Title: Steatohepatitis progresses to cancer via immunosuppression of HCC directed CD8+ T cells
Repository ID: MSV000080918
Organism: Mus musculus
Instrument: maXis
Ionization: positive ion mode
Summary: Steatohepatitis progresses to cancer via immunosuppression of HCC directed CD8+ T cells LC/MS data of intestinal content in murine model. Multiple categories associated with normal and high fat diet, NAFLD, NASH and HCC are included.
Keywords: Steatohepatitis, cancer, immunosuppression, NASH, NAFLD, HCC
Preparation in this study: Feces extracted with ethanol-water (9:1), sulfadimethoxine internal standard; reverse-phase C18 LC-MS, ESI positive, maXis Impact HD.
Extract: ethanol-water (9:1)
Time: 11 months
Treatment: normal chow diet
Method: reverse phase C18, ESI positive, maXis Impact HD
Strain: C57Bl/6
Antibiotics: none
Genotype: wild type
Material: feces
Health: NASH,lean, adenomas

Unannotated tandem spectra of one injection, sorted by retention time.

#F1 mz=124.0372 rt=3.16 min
m/z (Th) = 113.9601 115.9635 119.9628 121.0315 122.0245 124.0376
Height = 0.032 0.045 0.053 0.037 0.044 1.000

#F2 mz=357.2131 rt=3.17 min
m/z (Th) = 87.0828 91.0505 116.0717 142.0307 149.0100 162.9851 175.1195 182.9521 185.0660 193.1259 213.1171 219.1372 247.2498 250.1482 287.1077 304.2277 327.0766 331.2075 337.2023 340.1261 355.2185 357.2164
Height = 0.137 0.121 0.142 0.129 0.137 0.142 0.129 0.142 0.125 0.158 0.117 0.150 0.125 0.179 0.125 0.142 0.133 0.183 0.167 0.125 0.229 1.000

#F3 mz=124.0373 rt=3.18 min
m/z (Th) = 79.0553 99.9466 106.0299 113.9641 124.0378
Height = 0.033 0.053 0.021 0.034 1.000

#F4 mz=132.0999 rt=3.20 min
m/z (Th) = 86.0984 88.0190 97.0224 98.9974 109.0287 113.9636 115.0732 132.1005
Height = 0.525 0.102 0.083 0.080 0.092 0.083 0.096 1.000

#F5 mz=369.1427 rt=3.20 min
m/z (Th) = 85.0991 114.0670 156.1005 161.9887 165.0649 181.0285 196.1312 205.1293 222.0637 268.0648 281.9610 301.1211 317.1551 321.1712 328.2897 342.9272 351.1425 353.0639 366.6636 367.1786 367.2076 369.1481
Height = 0.057 0.044 0.057 0.047 0.055 0.039 0.044 0.050 0.050 0.070 0.040 0.040 0.040 0.045 0.042 0.080 0.070 0.059 0.040 0.059 0.126 1.000

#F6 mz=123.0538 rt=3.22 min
m/z (Th) = 99.9460 109.9415 113.9635 117.9623 123.0530
Height = 0.100 0.065 0.250 0.097 1.000

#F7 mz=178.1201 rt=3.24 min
m/z (Th) = 98.9761 117.9775 119.0464 128.9369 131.0002 149.0074 152.9469 167.0177 175.0280 178.1214
Height = 0.061 0.061 0.073 0.122 0.069 0.126 0.122 0.081 0.077 1.000

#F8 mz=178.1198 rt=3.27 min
m/z (Th) = 118.9681 119.0548 130.9997 141.0292 144.9821 149.0104 153.9586 155.0316 160.0730 160.9848 167.0248 178.1205
Height = 0.087 0.145 0.224 0.091 0.103 0.262 0.106 0.133 0.065 0.114 0.137 1.000

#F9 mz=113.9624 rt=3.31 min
m/z (Th) = 90.9480 102.9302 113.9622
Height = 0.257 0.093 1.000

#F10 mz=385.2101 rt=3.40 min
m/z (Th) = 84.0791 91.0530 149.0598 156.0720 182.9779 201.0712 220.1311 221.1354 231.0316 232.0620 237.1578 247.9950 272.1990 282.0839 308.1820 346.0657 351.0878 365.2474 383.1223 383.2010 383.6965 385.2066
Height = 0.129 0.137 0.270 0.166 0.129 0.137 0.797 0.162 0.154 0.129 1.000 0.149 0.166 0.116 0.141 0.129 0.162 0.137 0.212 0.208 0.120 0.764

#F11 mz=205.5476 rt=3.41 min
m/z (Th) = 79.0221 123.0776 131.0835 132.0248 134.0608 137.9611 141.0637 147.0371 148.0869 155.0409 165.0161 171.0371 181.9892 184.9882 185.0371 187.1136 189.0477 194.0409 195.0356 195.0703 198.0503 203.0468
Height = 0.095 0.103 0.084 0.179 0.103 0.122 0.084 0.195 0.183 0.084 0.141 0.164 0.107 0.118 0.275 0.092 0.137 0.294 0.107 0.088 0.088 1.000

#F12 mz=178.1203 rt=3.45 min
m/z (Th) = 80.9930 111.8515 119.0474 130.9965 140.0587 149.0099 158.0106 161.0163 178.1215
Height = 0.120 0.069 0.120 0.146 0.076 0.091 0.171 0.073 1.000

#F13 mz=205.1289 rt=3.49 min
m/z (Th) = 98.9723 105.0314 121.9537 123.9647 137.1282 140.0024 159.0772 163.0013 168.0668 178.1271 180.9991 197.1326 205.1275
Height = 0.084 0.081 0.084 0.062 0.059 0.108 0.084 0.087 0.062 0.068 0.074 0.099 1.000

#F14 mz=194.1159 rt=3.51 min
m/z (Th) = 83.0181 84.0798 119.9598 130.9979 135.0435 140.9952 152.9292 152.9530 156.0359 164.9841 168.9423 169.0513 177.0363 180.9039 185.0184 190.0014 194.1146
Height = 0.107 0.093 0.093 0.181 0.224 0.117 0.112 0.141 0.166 0.088 0.083 0.132 0.137 0.141 0.137 0.102 1.000

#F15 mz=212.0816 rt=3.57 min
m/z (Th) = 84.9621 130.0894 130.9704 131.9314 133.0972 147.0562 149.0512 158.0515 160.0759 168.0526 178.0850 183.0429 187.0154 188.0263 188.1503 192.0889 195.1172 198.0224 201.0937 202.0937 204.0824 212.0829
Height = 0.110 0.126 0.146 0.130 0.083 0.091 0.114 0.114 0.102 0.110 0.122 0.087 0.114 0.114 0.091 0.087 0.154 0.087 0.122 0.142 0.094 1.000

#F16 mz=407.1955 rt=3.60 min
m/z (Th) = 104.0559 109.0613 141.0621 153.0914 165.1615 189.1381 194.0915 213.1201 253.0718 263.9522 266.9627 270.0875 273.0821 287.1020 292.1011 295.1692 325.1522 334.2421 339.2213 362.2438 392.2532 405.1910
Height = 0.458 0.458 0.474 0.644 0.474 0.458 0.491 1.000 0.559 0.542 0.542 0.796 0.509 0.458 0.661 0.610 0.491 0.458 0.712 0.441 0.542 0.559

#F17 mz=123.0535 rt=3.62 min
m/z (Th) = 80.0484 83.0635 90.9482 98.9539 100.0198 113.9617 123.0522
Height = 0.070 0.035 0.054 0.073 0.108 0.130 1.000

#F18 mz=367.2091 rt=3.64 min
m/z (Th) = 84.0847 156.8709 206.0405 219.0401 227.1346 233.2249 274.0773 302.0662 304.1133 304.8892 306.1147 323.1544 325.0586 328.1213 329.0540 337.2148 339.2146 339.8758 355.1661 365.1201 365.2087 367.2037
Height = 0.161 0.124 0.124 0.124 0.161 0.133 0.156 0.147 0.142 0.128 0.161 0.170 0.138 0.156 0.156 0.216 0.179 0.128 0.142 0.220 0.229 1.000

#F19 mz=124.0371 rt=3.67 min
m/z (Th) = 80.0487 99.9472 113.9599 124.0370
Height = 0.054 0.111 0.075 1.000

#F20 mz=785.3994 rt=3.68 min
m/z (Th) = 127.0377 132.0840 213.1220 288.1321 289.1353 290.1394 363.2404 369.2026 387.2031 388.2211 470.3017 501.2645 518.0816 545.9213 573.2913 599.2108 675.8782 723.1713 760.0438 782.3011 782.3614 785.3981
Height = 0.173 0.661 0.401 0.675 0.148 0.152 0.119 0.134 0.520 0.181 0.123 0.173 0.137 0.141 0.469 0.116 0.159 0.134 0.119 0.137 0.119 1.000

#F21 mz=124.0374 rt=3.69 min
m/z (Th) = 80.0477 84.9588 115.9617 124.0383
Height = 0.044 0.072 0.061 1.000

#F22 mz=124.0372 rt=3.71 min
m/z (Th) = 78.0341 105.0260 105.0426 113.9622 119.0139 120.0247 124.0379
Height = 0.033 0.058 0.044 0.102 0.043 0.030 1.000

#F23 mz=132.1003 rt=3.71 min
m/z (Th) = 80.9933 86.0973 105.0666 121.0326 132.1002
Height = 0.050 0.502 0.123 0.164 1.000

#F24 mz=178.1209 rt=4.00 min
m/z (Th) = 89.0114 91.0762 97.9937 98.9624 112.0270 114.0108 116.0671 119.0479 130.9947 149.0083 151.9927 160.0898 161.0615 161.1168 167.0194 171.0296 176.1175 178.1190
Height = 0.082 0.072 0.077 0.066 0.082 0.069 0.096 0.122 0.215 0.069 0.064 0.088 0.064 0.064 0.082 0.088 0.074 1.000

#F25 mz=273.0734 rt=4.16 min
m/z (Th) = 123.0351 141.0898 151.0338 153.0154 153.0674 155.0103 173.0660 179.0366 180.1496 184.0504 188.1118 200.0929 226.0613 227.0725 233.0628 237.0624 242.0023 250.0729 250.9702 255.0623 266.9845 273.0706
Height = 0.114 0.078 0.090 0.212 0.086 0.118 0.122 0.145 0.075 0.086 0.075 0.125 0.094 0.125 0.090 0.078 0.125 0.094 0.098 0.208 0.110 1.000

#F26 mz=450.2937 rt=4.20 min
m/z (Th) = 110.0704 144.0815 150.0558 151.0628 153.0871 187.1361 264.1631 265.1316 270.9698 335.1030 337.1931 353.0369 357.2098 392.9738 403.6897 404.2921 427.1483 447.3047 448.1835 448.2448 448.6927 450.2945
Height = 0.119 0.037 0.040 0.033 0.031 0.035 0.032 0.033 0.030 0.031 0.037 0.033 0.033 0.031 0.029 0.076 0.029 0.047 0.032 0.051 0.032 1.000

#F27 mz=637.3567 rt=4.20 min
m/z (Th) = 212.1388 247.9470 311.0871 331.2087 343.1635 346.1115 389.1886 394.2172 438.1997 453.2214 463.1901 466.2358 467.2386 468.2435 493.6713 502.2055 535.3225 583.8000 591.3193 592.3151 594.2715 637.3617
Height = 0.261 0.158 0.207 0.135 0.261 0.140 0.158 0.288 0.315 0.221 0.144 0.788 0.419 0.302 0.153 0.167 0.149 0.144 1.000 0.324 0.302 0.716

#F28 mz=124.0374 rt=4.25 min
m/z (Th) = 84.9597 102.9703 111.0187 113.9608 121.0319 124.0379
Height = 0.029 0.030 0.041 0.020 0.027 1.000

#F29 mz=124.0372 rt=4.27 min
m/z (Th) = 79.0145 83.0532 84.9587 98.9714 113.9621 115.9670 124.0384
Height = 0.038 0.037 0.034 0.030 0.024 0.021 1.000

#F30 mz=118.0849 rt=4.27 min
m/z (Th) = 86.0210 89.0095 108.0131 113.0215 118.0840
Height = 0.059 0.045 0.059 0.085 1.000

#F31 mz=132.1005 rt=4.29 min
m/z (Th) = 86.0962 98.0186 104.0069 113.9626 132.0990
Height = 1.000 0.102 0.037 0.119 0.827

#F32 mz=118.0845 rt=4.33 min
m/z (Th) = 96.5189 102.0147 118.0846
Height = 0.122 0.187 1.000

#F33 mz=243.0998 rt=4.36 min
m/z (Th) = 81.0653 99.0482 105.0682 107.0458 123.0416 132.0591 133.0605 134.0661 141.0824 148.0583 149.0541 154.9422 155.0095 165.1606 191.0183 211.8027 213.0787 220.0849 223.0432 231.0810 233.0028 243.0984
Height = 0.032 0.059 0.093 0.184 0.662 0.061 0.391 0.077 0.077 0.067 0.043 0.038 0.049 0.045 0.073 0.075 0.057 0.053 0.040 0.142 0.091 1.000

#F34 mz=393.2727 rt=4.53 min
m/z (Th) = 107.0830 118.0821 124.0885 151.0757 159.1186 179.0910 181.0883 189.0863 199.1483 226.0540 240.0561 255.0431 263.0545 281.2240 283.0136 296.1965 309.1461 329.1604 331.1006 331.2625 375.2620 393.2679
Height = 0.095 0.095 0.102 0.095 0.124 0.178 0.095 0.102 0.109 0.105 0.095 0.113 0.109 0.127 0.095 0.116 0.120 0.193 0.098 0.284 0.109 1.000

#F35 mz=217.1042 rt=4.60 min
m/z (Th) = 112.9907 123.0776 131.0023 132.9556 149.0121 175.1188 199.1309 208.9704 213.9684 217.1043
Height = 0.127 0.107 0.102 0.078 0.190 0.088 0.107 0.063 0.112 1.000

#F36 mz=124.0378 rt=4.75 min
m/z (Th) = 106.0288 113.9637 124.0370
Height = 0.024 0.039 1.000

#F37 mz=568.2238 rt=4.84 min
m/z (Th) = 355.2558 393.2093 394.2171 411.2180 412.2194 414.2598 429.2264 430.2303 447.2443 448.2406 465.2457 466.2463 491.1777 509.1872 510.1896 527.1980 528.1950 529.1954 540.1824 545.2075 546.2126 547.1971
Height = 0.081 0.279 0.056 0.396 0.126 0.033 0.228 0.071 0.228 0.041 0.033 0.032 0.105 0.087 0.071 0.698 0.158 0.050 0.032 1.000 0.201 0.062

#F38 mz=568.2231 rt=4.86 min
m/z (Th) = 339.1513 340.6809 355.2641 393.2058 411.2164 412.2254 428.3868 429.2273 430.2259 447.2361 465.2514 466.2549 469.2932 487.3141 492.1678 509.1780 527.1998 528.2104 529.1902 545.2053 546.2092 547.2159
Height = 0.071 0.066 0.189 0.318 0.662 0.096 0.082 0.296 0.096 0.243 0.156 0.080 0.069 0.083 0.096 0.198 0.583 0.178 0.088 1.000 0.243 0.135

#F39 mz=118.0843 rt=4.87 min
m/z (Th) = 98.9740 118.0845
Height = 0.071 1.000

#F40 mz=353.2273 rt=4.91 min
m/z (Th) = 105.0720 163.0917 175.1367 188.9898 200.0484 207.0177 226.1122 249.0469 263.2342 266.9789 273.1112 278.8712 290.2003 294.1770 294.2398 302.1654 327.0782 334.1639 343.6661 351.1771 351.2144 353.2311
Height = 0.097 0.108 0.078 0.082 0.086 0.078 0.093 0.119 0.119 0.090 0.082 0.086 0.097 0.127 0.116 0.157 0.093 0.082 0.097 0.127 0.123 1.000

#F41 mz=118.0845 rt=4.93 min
m/z (Th) = 93.4959 118.0842
Height = 0.059 1.000

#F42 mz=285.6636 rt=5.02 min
m/z (Th) = 139.0109 167.0337 169.0704 193.0959 197.1069 206.1134 207.1168 212.0587 215.1154 216.1184 218.1278 224.1235 233.1283 234.1302 242.1340 251.1381 254.1429 260.1462 263.1470 265.1041 272.1532 283.1632
Height = 0.130 0.111 0.150 0.174 0.152 0.391 0.121 0.138 0.486 0.220 0.203 1.000 0.295 0.118 0.674 0.602 0.357 0.382 0.159 0.104 0.679 0.118

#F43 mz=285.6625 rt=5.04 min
m/z (Th) = 83.0851 149.1306 183.0862 197.1305 206.1108 215.1161 224.1238 225.1243 233.1279 235.8590 239.0937 242.1350 251.0649 251.1396 253.1107 253.7319 254.1476 260.1458 263.1540 272.1529 274.1569 283.1567
Height = 0.164 0.178 0.174 0.153 0.334 0.296 1.000 0.160 0.777 0.150 0.150 0.408 0.146 0.547 0.185 0.167 0.303 0.589 0.146 0.854 0.777 0.265

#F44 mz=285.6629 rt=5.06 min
m/z (Th) = 107.0859 156.9097 159.1076 197.1315 206.1080 207.1163 215.0661 215.1195 224.1212 225.1233 225.9381 233.1247 242.1304 243.8724 249.1907 251.1355 260.1410 263.1496 265.1580 274.1508 277.2227 283.1557
Height = 0.240 0.292 0.199 0.275 0.398 0.187 0.187 0.597 1.000 0.193 0.281 0.678 0.310 0.275 0.199 0.661 0.199 0.275 0.269 0.825 0.251 0.298

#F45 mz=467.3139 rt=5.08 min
m/z (Th) = 149.0568 149.1342 172.8534 173.1354 175.1335 217.2047 219.1324 253.1571 264.1896 267.9705 328.1933 337.2084 355.2733 364.4164 371.2586 421.2287 421.3075 427.1359 444.4675 449.2795 451.3105 467.3091
Height = 0.137 0.223 0.158 0.126 0.155 0.158 0.176 0.115 0.115 0.133 0.119 0.158 0.115 0.122 0.130 0.115 0.133 0.126 0.137 0.122 0.130 1.000

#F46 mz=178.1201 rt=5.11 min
m/z (Th) = 97.9881 112.9892 119.0471 128.9900 165.0002 178.1216
Height = 0.076 0.104 0.183 0.079 0.050 1.000

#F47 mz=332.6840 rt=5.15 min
m/z (Th) = 114.0694 127.1170 135.1152 149.0953 158.9957 161.0719 180.0721 181.0737 223.1157 231.1800 257.1175 266.1529 271.1444 280.1544 300.6709 309.6650 310.1579 321.1780 321.6702 322.1466 323.6667 330.1816
Height = 0.181 0.231 0.231 0.161 0.171 0.161 0.181 0.171 0.161 0.156 0.166 0.171 0.181 0.502 0.171 0.457 0.281 1.000 0.477 0.161 0.166 0.573

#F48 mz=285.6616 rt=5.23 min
m/z (Th) = 81.0686 93.0707 119.0841 147.0586 165.0753 183.1013 200.1118 207.1116 215.1184 224.1232 227.1365 232.1077 233.1281 239.1766 242.1232 254.1520 254.3145 263.1467 271.1237 272.1548 278.1349 282.1555
Height = 0.155 0.105 0.082 0.100 0.105 0.082 0.089 0.132 0.418 1.000 0.084 0.095 0.821 0.092 0.116 0.103 0.082 0.400 0.105 0.487 0.097 0.105

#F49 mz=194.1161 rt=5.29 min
m/z (Th) = 82.9801 105.9507 111.1099 120.0820 131.0009 133.0635 134.9134 135.0402 135.1716 141.9747 149.0156 169.9517 171.9843 194.1147
Height = 0.115 0.094 0.141 0.150 0.081 0.128 0.115 0.355 0.056 0.124 0.090 0.047 0.056 1.000

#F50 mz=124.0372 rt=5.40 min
m/z (Th) = 123.0538 123.0906 124.0070 124.0372 124.0874
Height = 0.272 0.024 0.038 1.000 0.179

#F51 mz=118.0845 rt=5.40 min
m/z (Th) = 106.0241 107.9477 113.9475 118.0848
Height = 0.078 0.075 0.081 1.000

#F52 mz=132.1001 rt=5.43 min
m/z (Th) = 86.0959 86.9756 88.0113 99.0115 102.8983 113.9608 114.0905 117.0169 126.9262 132.1001
Height = 1.000 0.037 0.065 0.079 0.047 0.056 0.088 0.056 0.056 0.826

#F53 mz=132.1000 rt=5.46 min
m/z (Th) = 86.0948 92.9455 113.9605 132.1004
Height = 0.788 0.097 0.090 1.000

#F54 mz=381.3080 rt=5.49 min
m/z (Th) = 137.0613 145.0976 165.0534 165.0921 173.1292 176.1082 182.0669 191.1389 257.2126 275.2088 292.2336 311.2853 337.1985 339.8281 346.2759 351.0399 363.2932 372.4203 374.1700 379.2484 379.2831 381.3057
Height = 0.127 0.278 0.106 0.118 0.122 0.131 0.094 0.094 0.176 0.192 0.233 0.114 0.155 0.110 0.621 0.106 0.559 0.131 0.122 0.249 0.151 1.000

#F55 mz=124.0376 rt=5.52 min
m/z (Th) = 99.9366 102.9713 124.0368
Height = 0.030 0.022 1.000

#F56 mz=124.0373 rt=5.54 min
m/z (Th) = 78.0333 91.0166 96.0442 99.9477 107.0596 115.9692 124.0371
Height = 0.029 0.048 0.032 0.035 0.036 0.022 1.000

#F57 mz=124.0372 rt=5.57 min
m/z (Th) = 79.0549 80.0479 84.9576 113.9616 114.9660 124.0372
Height = 0.040 0.032 0.053 0.038 0.043 1.000

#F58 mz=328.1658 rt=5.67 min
m/z (Th) = 153.0192 161.0268 163.9770 165.1662 191.0868 209.9590 247.8413 264.2400 265.2495 277.1795 295.1566 298.0866 303.1543 306.1572 307.1479 311.1407 316.6583 317.1654 318.1539 321.1472 324.1417 325.1399
Height = 0.114 0.095 0.099 0.103 0.099 0.103 0.143 0.194 0.099 0.205 0.106 0.161 0.110 0.106 0.238 0.106 1.000 0.157 0.179 0.103 0.125 0.205

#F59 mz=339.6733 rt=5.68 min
m/z (Th) = 95.0855 121.0989 148.0660 177.9766 202.1109 224.1215 232.1254 239.0480 249.0853 261.1076 281.1123 284.8578 287.6815 296.1429 305.1492 315.1392 316.6581 317.1604 317.6598 328.1625 328.6698 329.1702
Height = 0.046 0.047 0.036 0.038 0.040 0.034 0.040 0.039 0.038 0.034 0.044 0.041 0.036 0.040 0.204 0.040 1.000 0.376 0.081 0.328 0.159 0.065

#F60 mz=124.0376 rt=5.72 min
m/z (Th) = 83.0581 84.9572 106.0274 124.0378
Height = 0.021 0.037 0.021 1.000

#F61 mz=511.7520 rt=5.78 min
m/z (Th) = 104.1027 119.0811 121.0997 133.1001 135.0118 145.0974 180.0168 185.0098 261.0279 279.0295 280.0583 305.0510 335.0300 425.0916 443.8139 481.0917 482.0870 491.2361 500.2446 500.7445 501.2456 502.2312
Height = 0.048 0.079 0.080 0.062 0.051 0.061 0.049 0.072 0.093 0.154 0.121 0.049 0.065 0.098 0.048 0.230 0.067 0.115 1.000 0.475 0.249 0.086

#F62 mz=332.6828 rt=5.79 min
m/z (Th) = 95.0846 123.1151 149.0540 162.0853 172.0843 175.0821 177.1630 188.0039 202.1189 257.1620 262.1376 271.1411 272.1499 275.0547 280.1489 289.1546 307.1231 309.0963 309.6658 317.1695 321.1772 321.6606
Height = 0.361 0.154 0.150 0.124 0.124 0.132 0.177 0.143 0.162 0.143 1.000 0.895 0.184 0.139 0.925 0.248 0.177 0.128 0.519 0.128 0.801 0.143

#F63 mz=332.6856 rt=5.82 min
m/z (Th) = 109.0993 147.1078 156.0691 208.0781 210.1230 249.1558 251.1432 253.2648 257.1449 262.1395 271.1438 280.1455 283.1534 287.1732 294.1945 309.6651 310.1643 319.1714 320.1669 321.1747 321.6752 331.0937
Height = 0.080 0.100 0.095 0.111 0.077 0.087 0.082 0.103 0.082 0.172 0.540 0.429 0.131 0.082 0.103 0.165 0.154 0.113 0.082 1.000 0.195 0.080
